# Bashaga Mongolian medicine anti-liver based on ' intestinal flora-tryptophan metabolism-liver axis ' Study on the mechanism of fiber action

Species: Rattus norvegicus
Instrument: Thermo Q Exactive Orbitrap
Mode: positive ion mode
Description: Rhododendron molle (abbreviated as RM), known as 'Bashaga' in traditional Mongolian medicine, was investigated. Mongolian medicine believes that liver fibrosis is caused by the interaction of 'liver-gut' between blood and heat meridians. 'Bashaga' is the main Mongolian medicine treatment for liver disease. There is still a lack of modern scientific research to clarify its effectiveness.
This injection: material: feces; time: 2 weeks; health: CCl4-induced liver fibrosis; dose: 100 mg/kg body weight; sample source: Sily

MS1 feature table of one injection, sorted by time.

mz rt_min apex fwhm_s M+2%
599.4634 12.63 1.7e5 26 -
343.2213 12.67 7.4e5 11 -
167.0703 12.67 5.0e5 6 -
395.3305 12.67 4.5e5 9 -
855.6216 12.67 3.2e5 17 -
517.3705 12.67 3.1e5 15 -
142.9912 12.67 2.9e5 47 -
781.5276 12.67 2.8e5 11 -
655.4528 12.67 1.9e5 28 -
628.1936 12.71 1.3e6 9 -
481.3649 12.71 1.0e6 9 -
625.5007 12.71 7.4e5 13 -
130.1527 12.71 7.2e5 11 -
442.3005 12.71 2.9e5 15 -
550.4799 12.71 2.2e5 9 -
579.4589 12.74 1.2e6 9 -
557.4769 12.74 5.8e5 9 -
130.1673 12.74 2.7e5 39 -
188.9786 12.74 2.3e5 47 -
296.1492 12.74 2.0e5 41 -
355.0694 12.74 1.9e5 17 -
429.3725 12.78 1.9e6 11 -
409.3461 12.78 1.2e6 9 -
367.3355 12.78 3.7e5 11 -
299.2577 12.78 2.6e5 9 -
397.3460 12.81 2.0e6 11 -
273.2572 12.81 5.7e5 13 -
175.1482 12.81 4.4e5 6 -
135.1168 12.81 3.8e5 9 -
285.2574 12.81 3.5e5 6 -
149.1325 12.81 2.4e5 13 -
295.2629 12.85 1.1e6 9 -
263.2367 12.85 6.0e5 9 -
449.3380 12.85 3.1e5 11 -
425.3387 12.88 1.8e6 9 -
386.3498 12.88 7.3e5 9 -
405.3507 12.88 5.4e5 11 -
313.2731 12.92 4.2e5 13 -
500.3427 12.92 3.5e5 11 -
